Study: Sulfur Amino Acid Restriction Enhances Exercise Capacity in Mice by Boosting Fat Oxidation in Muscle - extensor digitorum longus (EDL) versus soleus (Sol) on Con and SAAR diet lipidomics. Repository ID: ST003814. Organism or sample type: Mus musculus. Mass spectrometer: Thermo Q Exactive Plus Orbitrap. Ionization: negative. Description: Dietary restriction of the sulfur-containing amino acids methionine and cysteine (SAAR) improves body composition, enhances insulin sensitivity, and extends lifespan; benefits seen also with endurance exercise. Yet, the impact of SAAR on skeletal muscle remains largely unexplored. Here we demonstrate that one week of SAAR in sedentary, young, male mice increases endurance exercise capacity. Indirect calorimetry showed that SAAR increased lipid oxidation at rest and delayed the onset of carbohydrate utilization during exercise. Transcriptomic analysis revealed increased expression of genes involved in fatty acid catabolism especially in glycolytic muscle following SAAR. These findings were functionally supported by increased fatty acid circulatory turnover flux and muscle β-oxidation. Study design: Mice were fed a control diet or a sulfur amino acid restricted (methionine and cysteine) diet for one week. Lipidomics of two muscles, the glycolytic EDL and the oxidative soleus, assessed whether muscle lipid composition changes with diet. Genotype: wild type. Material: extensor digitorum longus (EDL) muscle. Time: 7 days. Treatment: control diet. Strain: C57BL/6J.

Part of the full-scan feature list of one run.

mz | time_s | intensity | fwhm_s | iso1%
465.190 | 399 | 4.0e5 | 18 | -
321.171 | 399 | 3.9e5 | 47 | -
399.203 | 399 | 3.9e5 | 35 | -
371.208 | 399 | 3.8e5 | 46 | -
617.317 | 399 | 3.8e5 | 26 | -
529.302 | 399 | 3.6e5 | 35 | -
485.240 | 399 | 3.6e5 | 31 | -
767.371 | 399 | 3.5e5 | 28 | -
249.113 | 399 | 3.4e5 | 21 | -
765.392 | 399 | 3.3e5 | 22 | -
293.140 | 399 | 3.2e5 | 24 | -
461.277 | 399 | 3.1e5 | 15 | -
649.308 | 399 | 3.1e5 | 35 | -
401.255 | 399 | 2.9e5 | 53 | -
453.250 | 399 | 2.8e5 | 21 | -
595.255 | 399 | 2.6e5 | 10 | -
333.171 | 399 | 2.4e5 | 53 | -
709.329 | 399 | 2.4e5 | 28 | -
545.260 | 400 | 7.2e5 | 15 | -
747.320 | 400 | 7.1e5 | 12 | -
697.327 | 400 | 6.8e5 | 15 | 56
901.466 | 400 | 6.8e5 | 15 | -
619.334 | 400 | 6.1e5 | 26 | -
445.245 | 400 | 6.1e5 | 33 | -
589.286 | 400 | 5.9e5 | 21 | -
529.265 | 400 | 5.8e5 | 24 | -
605.281 | 400 | 5.8e5 | 25 | -
545.296 | 400 | 5.6e5 | 29 | -
735.381 | 400 | 5.6e5 | 19 | -
663.324 | 400 | 5.4e5 | 28 | -
471.261 | 400 | 5.2e5 | 33 | -
476.259 | 400 | 5.1e5 | 21 | -
559.276 | 400 | 5.0e5 | 29 | -
443.266 | 400 | 4.8e5 | 32 | -
441.250 | 400 | 4.8e5 | 29 | -
587.306 | 400 | 4.8e5 | 25 | -
593.318 | 400 | 4.4e5 | 32 | -
691.356 | 400 | 4.3e5 | 25 | -
679.318 | 400 | 4.2e5 | 29 | -
559.313 | 400 | 4.2e5 | 29 | -
642.299 | 400 | 4.1e5 | 39 | -
573.291 | 400 | 4.1e5 | 28 | -
647.365 | 400 | 3.9e5 | 17 | -
469.245 | 400 | 3.8e5 | 33 | -
409.224 | 400 | 3.7e5 | 36 | -
825.413 | 400 | 3.7e5 | 21 | -
707.350 | 400 | 3.6e5 | 35 | -
455.229 | 400 | 3.6e5 | 36 | -
437.195 | 400 | 3.5e5 | 11 | -
975.503 | 400 | 3.5e5 | 10 | -
501.308 | 400 | 3.5e5 | 42 | -
471.224 | 400 | 3.4e5 | 32 | -
469.281 | 400 | 3.4e5 | 26 | -
749.396 | 400 | 3.3e5 | 15 | -
665.375 | 400 | 3.3e5 | 24 | -
793.386 | 400 | 3.3e5 | 15 | -
793.423 | 400 | 3.3e5 | 18 | -
557.297 | 400 | 3.1e5 | 35 | -
727.335 | 400 | 3.1e5 | 18 | -
719.386 | 400 | 2.8e5 | 24 | -
809.379 | 400 | 2.8e5 | 17 | -
487.292 | 400 | 2.5e5 | 25 | -
379.213 | 400 | 2.4e5 | 25 | -
737.397 | 402 | 6.5e5 | 21 | 51
649.345 | 402 | 6.2e5 | 25 | -
301.166 | 402 | 5.9e5 | 14 | -
367.213 | 402 | 5.6e5 | 47 | -
525.212 | 402 | 5.1e5 | 12 | -
397.224 | 402 | 5.1e5 | 35 | -
612.289 | 402 | 4.9e5 | 29 | -
751.376 | 402 | 4.8e5 | 25 | -
363.182 | 402 | 4.5e5 | 35 | -
315.182 | 402 | 4.5e5 | 40 | -
455.266 | 402 | 4.5e5 | 33 | -
661.344 | 402 | 4.3e5 | 31 | -
479.214 | 402 | 4.1e5 | 8 | -
686.326 | 402 | 3.9e5 | 28 | -
719.348 | 402 | 3.9e5 | 26 | -
639.284 | 402 | 3.7e5 | 19 | -
809.418 | 402 | 3.7e5 | 31 | -
383.208 | 402 | 3.7e5 | 40 | -
753.354 | 402 | 3.3e5 | 17 | -
387.204 | 402 | 3.1e5 | 60 | -
703.355 | 402 | 2.9e5 | 13 | -
645.349 | 402 | 2.7e5 | 22 | -
509.216 | 403 | 7.4e5 | 14 | -
789.368 | 403 | 6.9e5 | 17 | 44
589.323 | 403 | 6.9e5 | 24 | -
501.271 | 403 | 6.8e5 | 31 | -
603.301 | 403 | 6.1e5 | 21 | -
610.273 | 403 | 5.7e5 | 19 | -
625.302 | 403 | 5.7e5 | 17 | 42
811.434 | 403 | 5.5e5 | 19 | -
647.329 | 403 | 5.5e5 | 19 | -
265.181 | 403 | 5.2e5 | 17 | -
699.337 | 403 | 5.0e5 | 18 | -
643.311 | 403 | 5.0e5 | 24 | -
503.287 | 403 | 4.8e5 | 38 | -
721.366 | 403 | 4.8e5 | 24 | -
737.360 | 403 | 4.6e5 | 22 | -
538.252 | 403 | 4.3e5 | 24 | -
513.270 | 403 | 4.1e5 | 32 | -
668.315 | 403 | 4.1e5 | 26 | -
700.305 | 403 | 3.9e5 | 8 | -
631.334 | 403 | 3.7e5 | 18 | -
471.297 | 403 | 3.7e5 | 45 | -
645.311 | 403 | 3.6e5 | 22 | -
573.328 | 403 | 3.6e5 | 28 | -
633.350 | 403 | 3.5e5 | 19 | -
309.135 | 403 | 3.4e5 | 19 | -
885.471 | 403 | 3.3e5 | 18 | -
515.249 | 403 | 3.2e5 | 35 | -
425.255 | 403 | 3.2e5 | 22 | -
723.381 | 403 | 3.2e5 | 35 | -
536.235 | 403 | 3.2e5 | 7 | -
565.248 | 403 | 3.1e5 | 7 | -
571.312 | 403 | 3.0e5 | 19 | -
787.353 | 403 | 2.6e5 | 18 | -
781.387 | 403 | 2.5e5 | 32 | -
715.332 | 404 | 8.6e5 | 21 | 40
575.308 | 404 | 7.5e5 | 29 | -
663.360 | 404 | 7.0e5 | 22 | -
311.187 | 404 | 6.9e5 | 36 | -
677.340 | 404 | 6.0e5 | 24 | -
381.229 | 404 | 5.6e5 | 31 | -
739.375 | 404 | 5.1e5 | 19 | -
397.260 | 404 | 5.1e5 | 50 | -
591.339 | 404 | 4.8e5 | 25 | -
413.255 | 404 | 4.7e5 | 42 | -
758.347 | 404 | 4.7e5 | 11 | -
499.292 | 404 | 4.1e5 | 38 | -
713.317 | 404 | 3.9e5 | 13 | -
666.342 | 404 | 3.8e5 | 32 | -
795.402 | 404 | 3.5e5 | 31 | -
771.360 | 404 | 3.3e5 | 24 | -
773.374 | 404 | 3.1e5 | 19 | -
571.274 | 404 | 3.0e5 | 12 | -
219.176 | 406 | 3.8e5 | 13 | -
742.352 | 406 | 3.7e5 | 15 | -
594.279 | 406 | 3.5e5 | 25 | -
811.396 | 406 | 3.2e5 | 15 | -
483.297 | 406 | 3.1e5 | 42 | -
883.455 | 406 | 2.9e5 | 21 | -
323.187 | 407 | 8.3e5 | 36 | -
684.310 | 407 | 5.2e5 | 21 | -
626.267 | 407 | 5.0e5 | 11 | -
427.271 | 407 | 4.5e5 | 40 | -
439.271 | 407 | 3.9e5 | 28 | -
513.307 | 407 | 3.3e5 | 29 | -
349.130 | 407 | 3.2e5 | 11 | -
415.271 | 407 | 2.9e5 | 31 | -
443.302 | 407 | 2.2e5 | 57 | -
425.219 | 407 | 2.2e5 | 17 | -
723.345 | 407 | 2.1e5 | 14 | -
515.323 | 407 | 2.1e5 | 42 | -
329.140 | 409 | 7.2e5 | 10 | -
315.218 | 409 | 6.8e5 | 24 | -
385.260 | 409 | 5.8e5 | 46 | -
369.229 | 409 | 5.4e5 | 38 | -
371.244 | 409 | 4.8e5 | 26 | -
347.144 | 409 | 2.9e5 | 8 | -
861.388 | 409 | 1.8e5 | 7 | -
367.249 | 410 | 6.1e5 | 28 | -
271.171 | 410 | 2.0e5 | 7 | -
383.244 | 411 | 5.5e5 | 54 | -
249.186 | 411 | 5.1e5 | 10 | -
292.026 | 411 | 2.4e5 | 35 | -
417.251 | 411 | 1.6e5 | 15 | -
375.181 | 413 | 6.7e5 | 18 | -
221.119 | 413 | 5.7e5 | 10 | -
233.119 | 413 | 3.5e5 | 10 | -
231.176 | 413 | 3.4e5 | 18 | -
497.313 | 413 | 2.6e5 | 43 | -
279.124 | 413 | 2.2e5 | 13 | -
373.260 | 413 | 1.8e5 | 29 | -
496.046 | 413 | 1.5e5 | 7 | -
353.234 | 414 | 8.1e5 | 21 | -
251.129 | 414 | 5.8e5 | 38 | -
315.161 | 414 | 4.8e5 | 14 | -
247.171 | 414 | 4.2e5 | 40 | -
361.166 | 414 | 3.9e5 | 35 | -
261.150 | 414 | 2.2e5 | 35 | -
520.028 | 414 | 2.0e5 | 6 | -
409.260 | 414 | 1.7e5 | 38 | -
525.306 | 414 | 1.6e5 | 21 | -
405.251 | 414 | 1.6e5 | 6 | -
363.146 | 416 | 2.3e5 | 8 | -
377.125 | 416 | 1.4e5 | 6 | -
223.029 | 417 | 5.9e5 | 20 | -
335.187 | 417 | 5.6e5 | 45 | -
239.166 | 417 | 5.4e5 | 35 | -
225.186 | 417 | 4.4e5 | 21 | -
247.134 | 417 | 3.6e5 | 11 | -
267.153 | 417 | 1.6e5 | 6 | -
629.354 | 417 | 1.4e5 | 13 | -
485.313 | 418 | 2.7e5 | 45 | -
368.253 | 418 | 1.4e5 | 34 | -
689.376 | 418 | 1.3e5 | 22 | -
347.187 | 420 | 8.1e5 | 47 | 20
399.276 | 420 | 6.0e5 | 42 | -
459.297 | 420 | 1.6e5 | 21 | -
456.015 | 420 | 1.4e5 | 10 | -
810.422 | 420 | 1.2e5 | 8 | -
321.133 | 421 | 5.8e5 | 10 | -
365.234 | 421 | 2.9e5 | 35 | -
308.159 | 421 | 1.9e5 | 11 | -
454.018 | 421 | 1.7e5 | 17 | -
533.314 | 421 | 1.7e5 | 6 | -
609.347 | 421 | 1.1e5 | 11 | -
441.286 | 423 | 5.9e5 | 36 | 30
293.337 | 423 | 1.2e5 | 11 | -
796.405 | 423 | 9.0e4 | 11 | -
535.343 | 424 | 2.5e5 | 24 | -
495.260 | 424 | 1.7e5 | 13 | -
361.179 | 424 | 1.7e5 | 8 | -
425.291 | 425 | 3.7e5 | 61 | -
381.265 | 425 | 3.4e5 | 98 | -
423.276 | 425 | 2.1e5 | 45 | -
387.276 | 425 | 1.6e5 | 46 | -
835.432 | 425 | 1.6e5 | 17 | -
541.265 | 425 | 1.4e5 | 8 | -
509.312 | 425 | 1.2e5 | 18 | -
569.333 | 425 | 1.2e5 | 11 | -
207.103 | 427 | 8.5e5 | 14 | -
243.197 | 427 | 5.7e5 | 27 | -
261.113 | 427 | 3.0e5 | 11 | -
287.129 | 427 | 2.3e5 | 10 | -
495.297 | 427 | 1.7e5 | 32 | -
321.244 | 427 | 1.3e5 | 10 | -
487.329 | 427 | 1.3e5 | 39 | -
500.059 | 428 | 4.4e5 | 11 | -
431.221 | 428 | 4.1e5 | 8 | -
283.138 | 428 | 3.3e5 | 14 | -
317.176 | 428 | 2.4e5 | 60 | -
671.454 | 428 | 2.3e5 | 7 | -
331.249 | 428 | 2.2e5 | 21 | -
207.176 | 428 | 1.8e5 | 8 | -
201.150 | 428 | 1.7e5 | 35 | -
343.156 | 428 | 1.6e5 | 21 | -
555.354 | 428 | 1.5e5 | 46 | -
433.219 | 428 | 1.5e5 | 7 | -
361.203 | 428 | 1.4e5 | 43 | -
400.279 | 428 | 1.4e5 | 34 | -
401.302 | 429 | 7.2e5 | 10 | 24
417.226 | 429 | 6.6e5 | 11 | 24
309.154 | 429 | 3.8e5 | 11 | -
329.153 | 429 | 3.5e5 | 20 | -
389.161 | 429 | 3.1e5 | 10 | -
393.229 | 429 | 2.5e5 | 46 | -
211.053 | 429 | 2.0e5 | 7 | -
535.311 | 429 | 1.7e5 | 21 | -
254.119 | 429 | 1.4e5 | 8 | -
722.367 | 429 | 1.4e5 | 10 | -
330.180 | 429 | 1.3e5 | 10 | -
398.264 | 429 | 1.2e5 | 27 | -
291.161 | 431 | 8.1e5 | 15 | 18
337.202 | 431 | 6.5e5 | 17 | 21
220.147 | 431 | 5.8e5 | 21 | -
235.134 | 431 | 3.9e5 | 38 | -
289.145 | 431 | 3.7e5 | 28 | -
455.302 | 431 | 3.6e5 | 45 | 29
457.200 | 431 | 3.6e5 | 8 | -
235.171 | 431 | 3.4e5 | 28 | -
347.244 | 431 | 3.4e5 | 17 | -
303.161 | 431 | 2.0e5 | 33 | -
249.114 | 431 | 1.8e5 | 31 | -
350.126 | 431 | 1.5e5 | 17 | -
404.150 | 431 | 1.4e5 | 13 | -
585.365 | 431 | 1.2e5 | 31 | -
557.370 | 431 | 1.2e5 | 59 | -
523.327 | 431 | 1.0e5 | 35 | -
405.241 | 431 | 9.1e4 | 11 | -
384.248 | 431 | 8.9e4 | 14 | -
329.234 | 432 | 7.4e5 | 39 | 18
319.192 | 432 | 6.0e5 | 42 | 26
251.202 | 432 | 4.5e5 | 14 | -
347.151 | 432 | 3.5e5 | 14 | -
281.140 | 432 | 3.4e5 | 13 | -
367.177 | 432 | 2.3e5 | 11 | -
445.199 | 432 | 1.8e5 | 11 | -
401.198 | 432 | 1.7e5 | 8 | -
543.354 | 432 | 1.3e5 | 48 | -
309.207 | 434 | 7.0e5 | 42 | 21
457.318 | 434 | 2.9e5 | 50 | -
379.157 | 434 | 2.9e5 | 14 | -
499.328 | 434 | 2.6e5 | 42 | -
379.203 | 434 | 2.6e5 | 7 | -
395.281 | 434 | 2.5e5 | 47 | -
471.333 | 434 | 2.3e5 | 50 | -
467.302 | 434 | 2.0e5 | 53 | -
511.328 | 434 | 1.8e5 | 46 | -
403.177 | 434 | 1.7e5 | 7 | -
323.107 | 434 | 1.5e5 | 14 | -
479.302 | 434 | 1.2e5 | 32 | -
501.344 | 434 | 1.2e5 | 47 | -
599.381 | 434 | 1.1e5 | 41 | -
300.255 | 434 | 1.1e5 | 13 | -
575.341 | 434 | 9.7e4 | 29 | -
263.129 | 435 | 3.0e5 | 25 | -
401.291 | 435 | 2.0e5 | 29 | -
415.211 | 435 | 1.5e5 | 32 | -
451.307 | 435 | 1.3e5 | 45 | -
267.233 | 435 | 1.0e5 | 53 | -
411.276 | 436 | 3.3e5 | 46 | -
369.183 | 436 | 2.2e5 | 24 | -
467.244 | 436 | 1.8e5 | 14 | -
495.333 | 436 | 1.8e5 | 46 | -
525.343 | 436 | 1.8e5 | 49 | -
257.095 | 436 | 1.7e5 | 7 | -
437.255 | 436 | 1.4e5 | 35 | -
430.317 | 436 | 1.4e5 | 13 | -
273.207 | 436 | 1.1e5 | 24 | -
583.349 | 436 | 1.0e5 | 32 | -
475.262 | 436 | 9.9e4 | 6 | -
343.249 | 438 | 8.0e5 | 20 | 20
363.114 | 438 | 7.9e5 | 10 | 17
469.318 | 438 | 3.4e5 | 46 | -
329.270 | 438 | 2.8e5 | 13 | -
235.098 | 438 | 2.1e5 | 24 | -
496.046 | 438 | 1.8e5 | 18 | -
431.338 | 438 | 1.6e5 | 8 | -
539.359 | 438 | 1.6e5 | 61 | -
661.382 | 438 | 1.3e5 | 11 | -
359.223 | 438 | 8.5e4 | 8 | -
617.356 | 439 | 1.9e5 | 21 | -
494.049 | 439 | 1.9e5 | 15 | -
429.322 | 439 | 1.1e5 | 39 | -
490.302 | 439 | 9.2e4 | 20 | -
277.145 | 441 | 5.6e5 | 13 | -
427.307 | 441 | 4.6e5 | 34 | 26
529.305 | 441 | 3.3e5 | 13 | -
343.192 | 441 | 3.2e5 | 11 | -
381.106 | 441 | 3.0e5 | 8 | -
701.333 | 441 | 2.7e5 | 11 | 54
513.344 | 441 | 2.2e5 | 48 | -
289.181 | 441 | 1.9e5 | 48 | -
373.215 | 441 | 1.4e5 | 20 | -
495.216 | 441 | 1.4e5 | 14 | -
323.169 | 441 | 1.3e5 | 21 | -
569.370 | 441 | 1.3e5 | 52 | -
263.853 | 441 | 9.9e4 | 29 | -
426.295 | 441 | 9.0e4 | 36 | -
345.207 | 442 | 8.0e5 | 10 | 23
357.265 | 442 | 7.9e5 | 13 | 22
403.153 | 442 | 4.8e5 | 8 | -
379.109 | 442 | 4.8e5 | 8 | -
489.250 | 442 | 3.0e5 | 13 | -
481.318 | 442 | 2.7e5 | 42 | -
405.150 | 442 | 1.5e5 | 6 | -
407.244 | 442 | 1.4e5 | 49 | -
571.386 | 442 | 1.1e5 | 57 | -
418.230 | 442 | 1.1e5 | 11 | -
219.139 | 442 | 1.0e5 | 27 | -
335.418 | 442 | 9.3e4 | 10 | -
463.283 | 442 | 8.6e4 | 15 | -
413.291 | 443 | 7.8e5 | 20 | 25
441.253 | 443 | 7.2e5 | 17 | 22
485.279 | 443 | 4.7e5 | 15 | -
527.359 | 443 | 2.1e5 | 46 | -
245.095 | 443 | 1.7e5 | 8 | -
474.344 | 443 | 1.5e5 | 7 | -
343.213 | 445 | 4.9e5 | 82 | -
307.192 | 445 | 4.0e5 | 71 | -
393.172 | 445 | 3.1e5 | 27 | -
305.176 | 445 | 2.6e5 | 46 | -
331.156 | 445 | 2.2e5 | 14 | -
327.161 | 445 | 1.8e5 | 13 | -
415.307 | 445 | 1.8e5 | 18 | -
492.034 | 445 | 1.8e5 | 8 | -
494.031 | 445 | 1.3e5 | 11 | -
389.247 | 445 | 1.3e5 | 25 | -
221.119 | 445 | 1.2e5 | 27 | -
313.079 | 445 | 1.0e5 | 10 | -
498.081 | 445 | 1.0e5 | 8 | -
251.129 | 446 | 4.6e5 | 13 | -
441.322 | 446 | 4.4e5 | 45 | 27
341.270 | 446 | 2.2e5 | 25 | -
234.126 | 446 | 1.9e5 | 7 | -
419.243 | 446 | 1.8e5 | 22 | -
503.229 | 446 | 1.7e5 | 15 | -
407.281 | 446 | 1.5e5 | 31 | -
369.128 | 446 | 1.5e5 | 18 | -
583.385 | 446 | 1.1e5 | 63 | -
287.202 | 446 | 1.0e5 | 13 | -
413.196 | 446 | 8.4e4 | 7 | -
409.296 | 448 | 4.6e5 | 25 | 31
337.166 | 448 | 1.8e5 | 13 | -
437.291 | 448 | 1.5e5 | 46 | -
391.286 | 448 | 1.4e5 | 22 | -
433.237 | 448 | 1.2e5 | 8 | -
350.242 | 448 | 1.0e5 | 14 | -
367.168 | 448 | 9.9e4 | 18 | -
232.111 | 449 | 6.7e5 | 8 | -
329.176 | 449 | 6.3e5 | 20 | 22
459.231 | 449 | 4.2e5 | 31 | -
456.332 | 449 | 3.0e5 | 15 | 36
761.392 | 449 | 2.6e5 | 13 | 54
341.213 | 449 | 2.5e5 | 11 | -
485.349 | 449 | 2.0e5 | 50 | -
283.171 | 449 | 1.2e5 | 13 | -
